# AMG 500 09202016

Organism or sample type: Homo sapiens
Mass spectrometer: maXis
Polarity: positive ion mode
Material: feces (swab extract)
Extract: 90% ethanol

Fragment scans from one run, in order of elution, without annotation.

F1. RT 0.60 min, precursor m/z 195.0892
93.0673 12
103.9565 9
107.0736 13
113.0328 14
116.9645 8
124.0855 14
125.0607 11
126.9516 20
131.0555 7
133.0651 16
135.0417 18
137.0391 18
138.0621 27
147.0000 19
148.0775 10
157.1405 18
162.0906 33
167.0732 11
168.9270 10
177.1085 14
178.9841 14
185.9390 13
190.0435 5
195.0887 100

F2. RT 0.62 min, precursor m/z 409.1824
81.0702 2
110.0698 2
151.0848 2
198.9675 4
231.1355 2
238.1139 2
251.1335 2
288.9180 2
292.8783 3
295.0336 2
297.1819 2
300.1139 2
308.0820 2
309.1567 3
311.7893 2
315.0441 2
323.2365 2
328.1552 2
345.1494 2
349.1810 8
353.0768 2
370.8888 2
371.1579 2
373.9705 2
381.1166 2
407.1876 59
409.1823 100

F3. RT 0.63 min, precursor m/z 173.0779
84.9587 9
86.0954 12
87.0443 12
90.0551 7
112.0824 8
112.9525 8
130.0843 15
131.1283 9
132.0301 8
140.9412 15
143.9732 9
144.9886 14
146.9653 13
149.9428 17
150.0111 14
154.9449 12
156.0806 11
156.1368 9
173.0768 100

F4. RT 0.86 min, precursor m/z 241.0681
83.0154 8
87.0007 13
95.0469 7
99.0423 11
102.0552 11
102.9473 6
121.0250 13
126.9806 9
131.0493 8
145.9357 10
152.0974 8
152.9021 12
159.0657 35
161.0732 7
164.9828 7
174.9858 5
180.0480 12
181.0209 6
181.0499 30
183.0701 5
190.9592 6
195.1367 10
196.1106 6
198.0168 9
201.1878 7
211.1443 11
212.0833 9
213.1323 12
215.0124 3
222.0785 8
223.1123 13
241.0655 100

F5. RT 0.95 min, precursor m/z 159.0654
89.9378 16
90.0436 10
98.9772 14
106.9932 13
113.9637 10
114.9556 16
114.9714 29
117.9336 9
119.9026 6
125.0040 31
135.9465 19
143.0788 12
145.1788 5
146.9618 66
153.9559 23
159.0662 100

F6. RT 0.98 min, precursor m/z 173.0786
82.0751 10
84.9607 20
86.0962 9
107.0464 13
111.0453 12
120.0200 6
131.9507 12
149.0373 12
149.9401 22
150.0149 27
167.0226 7
168.9804 14
173.0770 100

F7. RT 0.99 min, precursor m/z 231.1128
84.0801 10
107.0480 16
115.0534 8
130.0663 43
133.0870 19
142.9708 13
143.0713 41
144.0783 32
147.0273 13
151.1506 17
154.0622 11
158.0958 100
160.0698 14
168.0808 51
170.9089 14
173.1252 15
177.0879 15
177.1273 9
184.0966 22
185.9414 11
188.0619 15
188.9813 16
195.0993 12
196.0745 14
203.9340 13
205.9700 11
214.0861 26
215.0877 10
228.1155 15
231.1098 54

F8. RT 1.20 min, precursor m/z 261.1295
92.0241 12
103.0630 7
108.0455 8
109.0655 11
115.0749 10
118.9789 7
121.9966 11
140.1235 16
141.0715 9
152.9308 8
152.9654 7
161.9614 7
163.0619 9
174.9985 7
187.0879 3
192.9973 10
201.1042 10
203.0601 11
209.1192 7
211.0111 12
213.0987 15
214.0856 7
225.1215 12
234.0927 10
236.9065 10
237.0058 5
242.0601 8
261.1302 100

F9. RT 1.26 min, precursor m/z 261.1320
129.0298 15
131.9781 12
140.0528 13
144.0788 8
167.0840 9
188.0126 12
190.0857 8
190.9974 8
191.0394 9
193.0054 15
198.0925 10
207.8758 11
223.0464 10
235.0413 14
237.9465 10
242.0171 6
261.1307 100

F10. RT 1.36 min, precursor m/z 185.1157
79.0511 11
84.9634 15
99.9569 8
113.9638 10
115.9757 11
116.9723 14
117.9840 18
128.0608 5
131.9745 13
132.9776 9
136.9537 9
141.9557 4
142.9630 9
143.9495 12
157.1420 12
159.9700 7
160.9704 29
161.9678 40
163.9373 12
181.9516 19
185.1144 100

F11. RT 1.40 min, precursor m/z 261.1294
114.1296 13
133.0970 6
134.0419 19
149.0062 10
150.0526 12
159.0132 12
192.0140 13
194.0097 15
218.9541 9
219.0978 10
222.8124 5
225.1126 19
242.9491 8
261.1307 100

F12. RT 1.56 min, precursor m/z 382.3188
82.0401 4
100.1129 3
119.0845 4
147.1208 5
147.9881 4
155.8869 4
155.9986 4
156.1386 46
157.1429 7
174.0992 4
175.0055 5
179.1773 5
183.1006 5
183.1502 100
184.1549 17
187.0847 4
188.9699 6
223.8790 4
238.9644 4
239.0906 6
248.1188 4
261.0549 4
269.0528 4
274.8300 3
288.0609 4
293.2116 6
302.2494 4
318.0984 4
337.2701 4
352.1609 5
354.0081 4
362.1888 4
370.2402 3
376.9057 5
380.0990 3

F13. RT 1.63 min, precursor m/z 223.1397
85.0830 25
123.0932 20
126.0921 18
129.0201 26
137.0702 32
138.9673 32
149.0182 30
156.1325 34
157.9765 23
159.9655 21
165.0260 24
175.0612 38
177.9730 18
179.1001 15
182.9786 38
185.0391 43
193.0751 20
193.1217 85
198.1252 37
199.0706 28
202.1317 21
205.1249 21
206.1186 29
207.0884 21
207.1172 28
211.1245 100
212.0936 18
212.2232 16
216.1462 36
220.1300 79
220.9643 11

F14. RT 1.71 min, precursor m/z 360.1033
85.0896 11
99.9889 8
107.0675 7
116.0718 10
122.0655 11
130.0853 10
134.0568 7
149.0700 45
151.0490 8
152.0624 7
160.0849 9
168.9749 8
180.0374 8
182.0069 9
194.0801 12
198.0227 13
198.0525 7
200.1396 9
201.9568 9
205.8388 7
212.0400 38
214.1226 7
214.8573 7
218.0970 10
223.0380 9
235.9950 7
255.2230 7
258.1009 7
288.3529 9
303.0991 7
326.1127 11
326.9935 9
327.1160 7
330.0517 8
339.2082 9
360.1034 100

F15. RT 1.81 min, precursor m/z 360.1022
79.0551 7
80.9473 7
109.1001 8
121.0116 7
122.0586 10
126.0582 10
132.9897 7
134.0493 12
149.0698 66
150.0601 14
161.0765 8
165.0135 15
167.1021 8
174.7903 10
178.0904 6
198.0251 25
205.1342 7
212.0373 67
213.0216 8
213.0901 7
249.0283 6
251.1207 9
253.1194 17
261.9055 7
267.0928 7
269.0909 8
280.1002 8
289.2036 8
293.0308 9
311.0787 6
312.1028 13
331.1735 8
333.1394 7
336.0936 10
358.1149 6
360.0981 100

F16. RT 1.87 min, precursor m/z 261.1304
84.9615 15
134.1059 10
169.0208 16
201.0902 15
221.0099 15
227.9622 13
229.0399 23
237.9491 9
238.9257 21
239.0203 80
243.1097 17
247.0395 18
247.1486 5
256.8875 12
261.1291 100

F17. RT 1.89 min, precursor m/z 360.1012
93.0629 13
99.0615 7
99.1175 7
107.0736 17
110.0018 8
115.9793 7
119.0670 7
123.0650 7
135.0673 8
140.0698 10
149.0706 44
150.0568 11
150.0782 11
152.0134 8
152.0731 11
153.0242 10
163.0619 9
165.0111 20
167.0271 8
180.0083 9
180.0371 7
198.0233 7
212.0380 42
213.0365 7
214.0319 8
216.0429 10
221.0084 10
242.0154 9
242.0845 8
255.2153 8
274.0955 10
327.1140 16
340.1520 8
351.1444 7
357.8875 11
360.0981 100

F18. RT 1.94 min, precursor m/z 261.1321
84.9628 7
134.9946 7
152.0143 9
215.1367 13
229.0370 19
239.0146 26
244.1609 6
244.9464 10
246.0116 11
259.1184 16
261.1328 100

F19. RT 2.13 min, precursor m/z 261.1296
114.0983 9
115.0523 13
157.0700 12
171.8958 16
200.0324 6
217.1373 17
239.0255 10
249.0409 14
254.9415 11
259.1139 24
261.1296 100

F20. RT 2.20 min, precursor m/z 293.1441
82.9775 6
89.0562 6
93.0665 6
98.0606 11
111.0813 9
112.9918 6
124.0805 7
139.0392 9
161.0632 6
162.0919 6
168.9940 6
169.0665 10
174.0740 9
175.0222 7
176.0229 8
177.1130 10
179.0194 6
183.0838 7
189.0301 8
207.0535 5
208.9097 9
213.0760 8
228.1973 6
229.0885 7
247.0389 7
248.1957 7
249.1719 8
258.0725 7
259.0930 8
263.9041 15
277.0973 12
277.1387 9
279.0910 6
291.0716 6
291.2099 5
293.1412 100

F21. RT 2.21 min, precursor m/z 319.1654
89.0608 10
98.0574 8
123.0792 13
128.0742 8
133.0828 10
151.1003 10
157.0954 9
160.0800 10
163.0861 9
168.0919 8
169.1035 11
184.1167 16
196.0785 17
213.1068 9
225.1236 10
226.0999 10
229.1366 19
231.1111 15
232.0986 9
238.0649 11
246.1393 32
247.1423 20
255.1541 10
257.1669 28
263.2004 8
273.1642 12
281.0906 8
281.1328 12
284.1414 11
286.1317 12
301.1198 19
301.1568 65
302.1620 32
303.1340 9
317.1185 12
319.1677 100

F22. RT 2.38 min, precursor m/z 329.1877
87.0403 33
89.0576 55
95.0843 32
105.0715 50
107.0515 42
116.0663 36
121.0656 34
123.1016 32
132.1231 38
133.0814 39
144.0435 33
144.0716 82
148.9712 38
158.0976 35
165.1108 32
166.0885 52
171.0799 33
182.0904 51
188.1051 49
189.1280 38
192.0054 33
193.0983 43
201.0960 41
204.1109 42
207.0827 40
216.1226 32
219.9760 39
226.1019 35
240.0882 62
250.1095 41
273.0776 35
283.0988 43
287.0760 33
318.1396 33
327.1322 100
327.1868 68

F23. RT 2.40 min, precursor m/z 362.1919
80.0544 2
89.0601 9
93.0676 2
109.1030 2
113.9097 2
123.0823 2
125.0583 2
133.0849 10
136.9780 2
141.1419 2
144.0777 3
148.0754 2
165.0079 2
166.0894 3
173.0896 2
174.0760 3
178.1145 2
189.0410 2
208.0618 2
209.0954 1
222.0010 2
224.8434 2
265.1639 2
275.1472 2
293.0655 2
305.1073 2
316.0097 2
317.1369 2
323.7104 2
325.1138 2
345.1506 2
359.6854 8
360.1473 3
360.1832 4
360.2300 2
362.1911 100

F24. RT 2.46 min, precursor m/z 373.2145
86.0988 7
87.0460 7
89.0608 100
90.0630 22
103.0697 8
114.9535 7
124.0820 9
127.0782 9
130.0671 10
133.0863 55
144.0773 17
144.1518 12
152.1211 9
155.1047 10
164.0839 8
166.0879 8
177.1125 32
178.1157 11
180.1266 9
181.9997 6
194.0735 8
221.1356 18
221.1579 7
225.1569 8
232.1010 8
244.1013 10
250.0867 7
283.1640 12
287.1294 7
303.1263 7
313.3016 9
318.9647 7
355.1314 7
357.1236 7
371.1508 12
371.2008 9

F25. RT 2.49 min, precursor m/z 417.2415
89.0594 100
90.0599 6
102.0668 12
107.0719 5
133.0852 71
134.0908 10
144.0774 16
146.0706 4
147.0697 5
147.0887 9
155.0984 15
166.0886 37
168.1040 4
171.1422 4
175.0934 7
177.1109 27
178.1187 13
187.0728 5
193.0919 5
199.1293 5
217.1001 4
221.1450 8
232.1349 8
233.0791 5
253.1535 6
256.0158 5
260.0955 4
265.1704 8
283.1747 8
290.1483 5
294.1512 5
399.1883 5
401.1914 6
415.1472 6
415.1988 9
415.2606 10

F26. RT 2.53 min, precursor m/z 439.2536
89.0603 73
124.0841 29
129.0690 9
131.0741 7
133.0848 100
134.0955 10
143.0746 6
144.0788 43
155.0973 6
159.0941 6
159.1188 5
166.0902 46
175.0948 11
177.1157 31
180.1021 9
188.1046 20
190.0953 10
221.1369 6
230.1493 6
239.0712 7
262.1420 5
265.1649 13
276.0977 6
283.1707 6
285.0827 6
294.1487 5
304.1381 7
305.1555 6
312.1968 6
327.8748 6
393.2086 6
422.0921 5
437.1298 7
437.1664 6
437.2325 23

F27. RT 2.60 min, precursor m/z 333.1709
95.0134 17
115.0534 16
133.0621 18
138.0968 18
144.0926 16
153.0714 18
165.0665 17
166.0770 19
167.0829 28
168.0925 21
169.0985 27
172.0801 19
172.0982 17
174.0923 30
178.0735 37
182.0967 20
185.1063 25
187.1097 17
189.0717 27
199.1257 25
206.1130 25
211.1047 18
221.1318 19
227.1176 33
227.1485 25
227.1912 22
233.1319 22
243.1499 55
281.1164 29
287.1379 49
295.0941 29
297.1485 37
302.1617 100
315.0949 16
331.1547 21
331.2185 33

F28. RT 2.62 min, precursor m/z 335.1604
123.0409 12
129.0602 8
138.0899 8
154.0726 11
155.0802 11
163.1269 7
165.0978 7
166.0744 12
169.1030 13
174.0948 7
177.1279 9
183.1077 8
195.1155 19
197.1343 7
199.0916 11
208.1182 10
210.0508 7
211.1161 8
212.1134 11
214.1112 9
221.1354 14
226.1221 8
227.1147 12
243.1497 38
244.1534 8
245.1267 10
269.2089 7
273.1405 7
281.1230 10
281.1509 9
287.1394 26
302.1625 100
303.1656 32
319.1644 8
333.2103 9
335.1567 31

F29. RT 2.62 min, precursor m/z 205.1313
108.0413 16
131.0516 12
142.0923 16
146.9950 14
178.1158 24
186.0708 17
190.0507 15
195.0438 19
205.1297 100

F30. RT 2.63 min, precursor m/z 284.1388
81.0680 5
89.0604 8
107.0829 8
116.0633 5
121.0981 8
123.0439 7
124.0748 6
131.0906 6
135.1163 9
136.0767 6
137.0834 12
137.1296 5
145.1043 9
147.0566 8
147.1151 7
148.0541 5
155.0665 5
159.1163 5
165.0917 6
169.0664 5
169.0988 9
181.1027 6
183.1192 13
196.1280 7
197.1285 6
223.0945 10
225.1295 9
231.1366 5
232.0961 9
239.1804 13
240.1152 5
260.1833 6
268.0936 7
269.1159 6
270.1120 8
284.1407 100

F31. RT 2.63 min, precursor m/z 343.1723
109.0767 6
109.1000 3
131.0489 2
135.0818 3
137.0575 6
140.0601 2
145.0633 7
146.0600 4
147.1192 3
150.0556 3
175.0718 3
178.0659 2
184.0227 3
185.1111 4
189.1143 3
203.1500 3
204.0600 3
212.1344 2
213.1031 3
217.0793 3
231.1079 2
257.1277 2
259.1099 4
259.1619 2
271.0674 3
280.1345 3
281.1437 3
295.1395 3
296.1284 3
296.1682 7
299.0833 4
324.0862 3
324.1345 2
341.1519 14
341.2719 7
343.1697 100

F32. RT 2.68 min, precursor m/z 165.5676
91.0552 6
92.0540 6
93.0476 6
106.0287 6
108.0796 6
116.0495 4
120.0800 15
121.0927 8
122.0941 26
129.8877 7
136.0755 100
137.0183 45
137.0766 4
150.0893 25
151.0989 77
152.1053 5

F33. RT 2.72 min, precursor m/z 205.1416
87.0444 100
88.0484 17
101.0860 4
121.0522 5
145.0841 5
161.0970 6
163.9359 6
165.0745 6
167.0698 7
168.0657 4
178.1205 10
187.0253 5
188.1444 4

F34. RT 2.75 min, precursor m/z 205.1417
87.0450 100
88.0457 4
89.0577 6
97.0652 5
98.9754 5
99.0018 7
130.0880 6
142.9631 6
146.9598 6
158.1180 9
162.0801 4
177.9558 6
178.1250 14
196.1352 6
197.1315 5
200.0723 6
202.1138 7

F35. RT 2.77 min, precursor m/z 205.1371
87.0441 100
89.0609 13
113.0861 28
139.0936 19
144.9577 30
152.0471 30
153.9619 16
161.0635 31
169.1626 34
169.9150 15
169.9889 10
170.1731 10
178.1136 48
179.1261 11
182.0468 39
193.1012 26
200.0513 27

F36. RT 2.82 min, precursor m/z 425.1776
89.0614 17
107.0515 7
107.0883 8
110.1049 9
117.0900 8
120.0795 12
121.0787 6
123.0812 10
132.0952 9
159.1145 7
166.0903 6
169.0909 6
173.1321 12
175.0926 16
192.0629 8
194.0762 6
197.1339 7
213.1065 7
219.0294 6
223.1369 8
234.0690 7
234.1160 7
283.1479 9
285.2697 9
293.2186 9
302.0891 9
302.1279 7
303.1174 10
305.1323 13
306.1391 6
365.1555 35
366.1491 8
369.2475 17
389.2818 8
405.0117 7
425.1790 100

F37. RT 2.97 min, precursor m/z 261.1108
81.0701 4
88.0755 5
93.0675 3
108.0875 5
116.0621 4
120.0683 7
122.0343 2
138.0990 5
144.0818 4
145.0973 5
161.0764 4
162.1358 5
166.0771 7
173.0614 4
187.0375 4
214.1232 4
214.2149 4
216.1346 6
218.1180 6
220.1777 5
229.0677 4
239.0976 2
242.1339 3
242.2118 3
243.1823 3
255.2064 7
259.0902 4
261.1075 100

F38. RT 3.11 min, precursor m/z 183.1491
81.0684 14
89.0616 20
97.9677 9
115.9787 17
125.0110 16
131.9738 20
137.0873 16
139.1001 16
141.9557 13
156.1395 100
157.1404 13
159.0931 21
159.9705 38
160.9677 6
165.0155 9
168.0968 19
177.9813 11
183.1464 84

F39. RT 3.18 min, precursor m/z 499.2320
95.0493 49
121.1024 22
131.0864 52
143.0891 31
145.0643 19
147.0781 33
165.0735 29
175.0778 23
185.0896 19
191.0833 19
199.1123 25
203.1520 21
205.0632 24
211.0788 29
237.0993 23
241.1846 24
243.1068 39
245.1283 33
255.1412 21
260.1212 22
261.1211 20
319.1719 21
333.1833 23
351.1919 29
357.1871 32
379.1966 37
393.2035 28
397.1953 100
398.2079 20
403.1888 27
421.2077 25
439.2088 77
497.1856 26
497.2599 31
497.3251 24
499.2373 59

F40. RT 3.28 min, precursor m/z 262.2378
88.0770 17
102.0519 4
118.0832 3
123.0857 4
130.0683 4
157.0629 5
188.9358 3
196.1792 6
203.0549 4
214.2175 21
215.2306 4
224.1521 7
260.2227 9
262.2397 100
